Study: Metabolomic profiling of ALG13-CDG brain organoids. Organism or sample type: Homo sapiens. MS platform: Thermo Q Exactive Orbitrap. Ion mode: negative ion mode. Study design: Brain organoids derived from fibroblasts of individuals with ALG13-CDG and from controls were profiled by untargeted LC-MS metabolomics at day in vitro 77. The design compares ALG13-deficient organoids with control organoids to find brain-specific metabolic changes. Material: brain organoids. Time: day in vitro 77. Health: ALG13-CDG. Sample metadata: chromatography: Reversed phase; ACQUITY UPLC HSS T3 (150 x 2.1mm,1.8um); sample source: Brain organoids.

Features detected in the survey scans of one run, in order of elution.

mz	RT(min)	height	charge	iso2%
329.061	9.76	1.6e6	1	-
95.952	9.76	9.3e5	-	-
87.009	9.76	1.7e7	-	-
130.944	9.76	7.8e6	-	-
306.069	9.76	1.2e6	-	-
78.959	9.77	8.8e6	-	-
244.023	9.78	7.7e5	-	-
228.049	9.78	7.4e5	-	-
354.060	9.79	2.9e6	1	-
102.056	9.79	9.7e5	-	-
144.067	9.80	1.9e6	-	-
138.980	9.80	1.1e6	-	-
110.985	9.81	5.0e6	-	-
133.051	9.85	6.4e5	-	-
265.050	9.86	6.0e5	-	-
319.043	9.87	2.8e6	1	-
311.014	9.87	6.1e5	-	-
78.959	9.88	9.4e6	-	-
300.049	9.89	6.2e6	1	3
288.120	9.89	4.5e6	1	-
222.999	9.89	6.4e5	-	-
134.047	9.90	5.9e5	-	-
160.062	9.91	1.0e7	1	-
116.035	9.91	1.1e6	-	-
99.009	9.91	9.9e5	-	-
157.026	9.91	5.9e5	-	-
122.025	9.92	4.7e6	-	-
75.009	9.92	2.7e6	-	-
140.012	9.92	2.1e6	-	-
114.934	9.92	2.1e6	-	-
127.001	9.92	2.0e6	-	-
118.927	9.92	1.3e6	-	-
72.993	9.92	1.1e6	-	-
202.903	9.92	7.8e5	-	-
198.906	9.92	7.1e5	-	-
199.001	9.92	6.8e5	-	-
162.020	9.93	8.1e5	-	-
217.003	9.94	1.4e6	-	-
240.871	9.94	1.2e6	-	-
234.872	9.94	7.8e5	-	-
